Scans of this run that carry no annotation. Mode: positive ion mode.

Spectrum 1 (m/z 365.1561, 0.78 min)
mzs = { 188.071,263.131,253.025,361.825,233.069,265.098 };
intensities = { 100,51,45,43,40,40 };

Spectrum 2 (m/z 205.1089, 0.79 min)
mzs = { 188.071,146.059,189.073,115.053,118.064,159.092,117.058,144.081,143.072,130.064 };
intensities = { 100,27,11,10,10,8,6,6,6,4 };

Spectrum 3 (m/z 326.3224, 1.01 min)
mzs = { 285.279,267.267,247.243,286.279,303.286,123.118,159.136,305.293,109.101,153.128 };
intensities = { 100,16,13,12,12,11,9,9,8,8 };

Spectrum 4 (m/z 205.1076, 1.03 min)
mzs = { 188.071,146.060,189.073,118.064,115.054,159.090,117.057,132.080,144.080,170.058 };
intensities = { 100,24,11,8,7,5,4,3,3,3 };

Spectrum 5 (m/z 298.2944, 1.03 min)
mzs = { 257.248,258.254,275.259,109.104,239.228,133.083,170.166,283.179,143.111,220.209 };
intensities = { 100,23,20,11,9,8,8,8,7,7 };

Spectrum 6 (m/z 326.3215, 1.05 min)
mzs = { 285.278,286.282,303.289,267.270,129.092,165.161,265.247,109.100,304.296,246.862 };
intensities = { 100,18,14,11,9,8,7,7,6,5 };

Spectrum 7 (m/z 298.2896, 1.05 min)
mzs = { 257.248,275.257,239.237,258.249,283.179,133.088,163.144,276.260,237.212,177.109 };
intensities = { 100,27,19,18,15,14,13,11,9,8 };

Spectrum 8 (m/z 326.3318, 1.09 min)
mzs = { 285.279,286.280,267.265,303.290,265.247,123.115,137.136,268.278,159.136,285.110 };
intensities = { 100,29,18,13,12,10,8,8,7,7 };

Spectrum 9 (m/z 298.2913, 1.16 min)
mzs = { 257.247,258.250,276.259,283.173,275.259,177.110,195.117,153.124,131.106,265.154 };
intensities = { 100,19,19,18,17,13,11,10,9,9 };

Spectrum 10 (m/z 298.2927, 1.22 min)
mzs = { 257.248,239.235,275.258,258.250,153.124,95.083,283.174,165.164,130.070,169.158 };
intensities = { 100,28,27,19,12,11,10,8,7,6 };

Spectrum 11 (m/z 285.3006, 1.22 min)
mzs = { 163.149,181.158,283.258,123.123,223.214,95.088,103.078,149.130,104.073,229.213 };
intensities = { 100,85,79,72,69,67,67,62,59,59 };

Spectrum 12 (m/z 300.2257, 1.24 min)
mzs = { 257.248,285.282,258.250,283.173,275.257,109.101,239.235,276.260,95.085,159.139 };
intensities = { 100,27,21,21,15,14,12,11,11,11 };

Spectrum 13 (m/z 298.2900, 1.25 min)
mzs = { 257.247,275.259,239.240,258.250,283.175,125.097,205.101,117.092,113.134,265.215 };
intensities = { 100,33,24,23,16,10,10,9,9,9 };

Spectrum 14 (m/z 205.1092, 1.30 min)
mzs = { 188.071,146.059,115.054,144.081,143.071,118.064,189.073,132.081,130.064,159.092 };
intensities = { 100,26,10,10,9,9,9,7,6,5 };

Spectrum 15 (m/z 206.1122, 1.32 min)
mzs = { 188.070,146.060,189.074,115.054,118.064,143.074,117.056,144.080,159.092,145.080 };
intensities = { 100,31,15,15,13,12,12,10,9,6 };

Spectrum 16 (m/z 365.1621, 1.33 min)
mzs = { 188.069,133.087,120.082,322.263,144.085,223.101,238.218,165.079,285.280,305.881 };
intensities = { 100,64,57,57,55,55,55,50,50,50 };

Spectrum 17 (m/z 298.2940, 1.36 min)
mzs = { 257.247,258.250,239.236,275.259,97.105,283.173,133.080,263.234,123.116,125.130 };
intensities = { 100,18,17,16,7,7,7,7,7,7 };

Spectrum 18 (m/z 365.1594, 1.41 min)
mzs = { 267.268,243.103,215.135,246.927,298.883,146.057,150.933,207.067,341.232,149.024 };
intensities = { 100,68,63,63,63,55,55,55,55,50 };

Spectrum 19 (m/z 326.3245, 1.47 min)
mzs = { 285.278,286.282,303.290,201.182,304.289,267.265,117.094,177.160,187.167,216.202 };
intensities = { 100,31,23,12,11,10,7,7,7,7 };

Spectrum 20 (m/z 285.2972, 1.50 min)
mzs = { 103.075,247.236,163.151,113.060,109.101,140.113,117.091,115.075,215.197,125.095 };
intensities = { 100,49,47,42,39,39,35,34,34,31 };

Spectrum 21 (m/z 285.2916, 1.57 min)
mzs = { 103.075,215.197,109.101,149.131,123.116,201.184,187.168,117.093,121.100,249.251 };
intensities = { 100,90,85,78,69,63,56,51,51,47 };

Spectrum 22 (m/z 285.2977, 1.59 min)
mzs = { 103.075,125.095,139.112,153.125,229.221,247.239,163.146,201.181,101.094,173.151 };
intensities = { 100,57,57,57,55,54,46,46,45,45 };

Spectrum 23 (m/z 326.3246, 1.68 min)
mzs = { 285.279,286.281,267.267,303.292,137.135,145.125,135.115,97.103,287.287,125.099 };
intensities = { 100,26,22,17,10,9,9,8,8,7 };

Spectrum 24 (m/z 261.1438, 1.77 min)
mzs = { 219.051,227.089,184.937,217.069,115.059,123.045,132.100,133.101,174.075,215.050 };
intensities = { 100,67,64,64,61,61,61,61,61,61 };

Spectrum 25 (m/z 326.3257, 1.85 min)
mzs = { 285.279,303.287,286.284,304.295,287.282,267.269,153.124,167.145,95.082,227.896 };
intensities = { 100,42,29,14,12,10,9,8,7,7 };

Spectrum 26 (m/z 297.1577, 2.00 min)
mzs = { 257.246,283.174,133.086,275.261,120.082,166.084,177.113,167.088,239.235,258.246 };
intensities = { 100,41,30,26,25,20,17,17,15,15 };

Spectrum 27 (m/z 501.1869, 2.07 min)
mzs = { 137.060,380.135,425.856,159.003,197.080,385.996,427.276,107.047,110.070,189.006 };
intensities = { 100,74,63,61,61,61,58,55,53,53 };

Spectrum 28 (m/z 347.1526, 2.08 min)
mzs = { 185.081,125.060,153.057,214.117,186.081,325.178,186.121,146.075,127.056,193.050 };
intensities = { 100,27,18,15,13,12,12,11,9,9 };

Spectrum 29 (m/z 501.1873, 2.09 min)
mzs = { 456.277,240.959,497.576,140.043,227.095,353.033,443.306,498.153,413.952,489.199 };
intensities = { 100,80,80,77,77,77,77,77,73,70 };

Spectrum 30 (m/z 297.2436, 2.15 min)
mzs = { 283.175,257.247,133.085,177.112,275.256,131.106,258.247,95.084,195.121,136.076 };
intensities = { 100,72,66,26,22,18,17,14,14,13 };

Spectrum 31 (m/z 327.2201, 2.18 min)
mzs = { 285.279,133.086,303.289,177.109,286.282,283.178,134.089,120.081,304.295,268.266 };
intensities = { 100,97,43,42,39,33,17,16,15,14 };

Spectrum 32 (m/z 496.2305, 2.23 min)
mzs = { 185.081,281.100,299.112,154.059,186.083,153.054,209.083,227.089,133.049,347.131 };
intensities = { 100,34,23,20,20,19,19,19,17,17 };

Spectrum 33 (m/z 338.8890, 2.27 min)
mzs = { 337.104,318.079,151.099,183.073,314.156,328.157,265.202,326.194,236.123,332.069 };
intensities = { 100,10,9,9,9,9,8,8,8,8 };

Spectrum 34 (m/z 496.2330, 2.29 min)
mzs = { 185.080,281.103,209.082,153.055,317.126,154.061,227.091,299.116,347.135,133.048 };
intensities = { 100,29,24,21,20,15,11,11,10,8 };

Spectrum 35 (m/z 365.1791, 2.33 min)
mzs = { 167.073,143.116,263.137,351.783,249.826,362.885,345.104,307.165,132.084,363.207 };
intensities = { 100,79,74,66,62,62,57,55,53,53 };

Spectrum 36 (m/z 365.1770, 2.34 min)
mzs = { 363.157,217.116,175.117,178.082,194.049,201.125,316.284,103.057,145.015,115.053 };
intensities = { 100,68,49,49,49,47,47,45,45,43 };

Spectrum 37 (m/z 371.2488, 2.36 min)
mzs = { 133.086,177.112,327.205,283.176,221.137,134.090,265.165,328.205,105.032,131.070 };
intensities = { 100,43,19,13,12,10,8,6,6,6 };

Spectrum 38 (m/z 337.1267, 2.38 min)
mzs = { 213.075,294.087,193.969,122.060,184.062,251.072,103.055,200.038,219.113,291.088 };
intensities = { 100,100,96,85,85,85,81,81,81,78 };

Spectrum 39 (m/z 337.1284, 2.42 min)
mzs = { 335.161,257.185,120.078,165.056,268.166,109.099,117.995,206.078,219.116,136.079 };
intensities = { 100,90,84,77,77,74,74,74,74,71 };

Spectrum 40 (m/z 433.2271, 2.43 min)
mzs = { 165.060,231.067,263.135,244.133,392.424,340.102,275.119,285.152,166.079,173.124 };
intensities = { 100,96,96,92,92,88,85,85,81,81 };

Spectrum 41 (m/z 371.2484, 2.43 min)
mzs = { 133.085,177.112,327.201,221.137,239.151,178.116,265.165,134.088,131.071,283.178 };
intensities = { 100,82,16,15,13,13,12,11,9,8 };

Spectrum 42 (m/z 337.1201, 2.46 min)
mzs = { 335.154,106.068,114.070,143.117,143.139,257.846,219.104,120.088,147.045,184.059 };
intensities = { 100,71,71,71,71,71,69,66,66,66 };

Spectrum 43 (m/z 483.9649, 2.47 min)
mzs = { 209.104,171.151,110.069,156.075,199.142,200.144,450.280,417.885,320.210,129.101 };
intensities = { 100,98,88,75,69,64,56,49,47,46 };

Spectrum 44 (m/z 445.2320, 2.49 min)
mzs = { 265.143,247.133,266.147,119.085,193.086,248.132,105.071,175.081,217.122,229.122 };
intensities = { 100,29,20,7,7,7,6,5,5,5 };

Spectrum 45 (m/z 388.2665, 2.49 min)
mzs = { 371.225,133.085,177.113,372.230,283.173,221.137,327.201,265.163,195.120,373.229 };
intensities = { 100,26,24,17,10,9,8,8,5,5 };

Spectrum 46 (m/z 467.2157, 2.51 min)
mzs = { 112.076,349.669,340.168,171.152,243.087,185.126,241.132,282.128,448.164,120.080 };
intensities = { 100,96,90,86,83,76,76,76,76,72 };

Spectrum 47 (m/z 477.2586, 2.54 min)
mzs = { 115.039,295.106,215.107,259.084,209.119,277.141,150.073,275.126,263.127,467.962 };
intensities = { 100,71,68,59,52,51,49,49,48,44 };

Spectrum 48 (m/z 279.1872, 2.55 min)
mzs = { 120.080,121.084,231.116,103.055,208.141,179.108,104.060,277.082,277.214,132.101 };
intensities = { 100,20,15,14,9,7,7,7,7,6 };

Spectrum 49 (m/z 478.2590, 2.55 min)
mzs = { 107.049,215.108,209.122,133.048,110.071,241.083,306.068,229.149,263.132,182.084 };
intensities = { 100,86,76,69,62,52,45,43,43,41 };

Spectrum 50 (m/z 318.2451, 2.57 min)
mzs = { 199.132,273.111,182.114,122.035,129.108,152.039,163.080,188.062,205.093,233.036 };
intensities = { 100,24,22,20,20,19,18,18,18,18 };

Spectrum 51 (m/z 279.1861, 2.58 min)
mzs = { 120.081,166.086,103.054,233.166,231.114,121.084,118.062,104.057,277.121,132.101 };
intensities = { 100,21,14,13,8,8,6,5,4,4 };

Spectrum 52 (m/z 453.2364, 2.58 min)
mzs = { 267.155,103.061,118.084,327.204,425.958,332.189,230.104,245.144,409.092,107.053 };
intensities = { 100,93,79,79,79,72,69,69,69,66 };

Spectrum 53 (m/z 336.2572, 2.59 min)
mzs = { 217.145,109.109,113.099,221.089,143.078,204.122,263.076,115.057,131.045,174.955 };
intensities = { 100,36,29,29,27,27,27,26,26,26 };

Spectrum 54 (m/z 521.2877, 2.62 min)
mzs = { 211.094,176.119,337.109,166.063,271.115,517.285,409.241,379.454,120.084,269.118 };
intensities = { 100,40,40,37,30,27,26,25,24,24 };

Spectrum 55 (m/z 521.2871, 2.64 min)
mzs = { 337.102,229.117,501.283,201.125,145.049,159.091,342.148,470.193,265.140,306.093 };
intensities = { 100,92,87,83,79,79,55,51,47,47 };

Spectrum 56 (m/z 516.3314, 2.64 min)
mzs = { 499.277,229.120,500.277,133.086,305.159,143.013,201.134,159.113,501.282,327.099 };
intensities = { 100,29,22,14,14,13,13,12,11,9 };

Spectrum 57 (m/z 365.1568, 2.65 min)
mzs = { 234.124,363.207,149.057,235.130,339.032,151.075,162.071,98.024,280.115,117.092 };
intensities = { 100,62,60,59,46,37,35,33,33,32 };

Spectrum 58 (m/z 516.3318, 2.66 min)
mzs = { 499.275,500.276,201.120,229.118,133.086,129.100,411.220,155.072,195.123,306.162 };
intensities = { 100,40,10,10,9,7,6,6,5,5 };

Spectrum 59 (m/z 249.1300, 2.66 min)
mzs = { 217.143,189.042,157.071,247.099,181.064,93.067,233.073,174.078,126.047,128.064 };
intensities = { 100,77,73,62,60,54,52,50,48,48 };

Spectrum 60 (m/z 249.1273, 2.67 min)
mzs = { 227.102,217.141,115.054,247.098,157.067,103.057,192.061,189.089,192.093,222.095 };
intensities = { 100,91,82,80,71,69,67,64,60,58 };

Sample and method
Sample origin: Homo sapiens
Acquired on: maXis
Preparation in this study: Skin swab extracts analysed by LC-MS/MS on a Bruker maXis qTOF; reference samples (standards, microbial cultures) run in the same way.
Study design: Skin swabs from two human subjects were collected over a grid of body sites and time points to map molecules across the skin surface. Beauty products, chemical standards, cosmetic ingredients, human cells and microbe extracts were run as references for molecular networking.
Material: skin swab
Title: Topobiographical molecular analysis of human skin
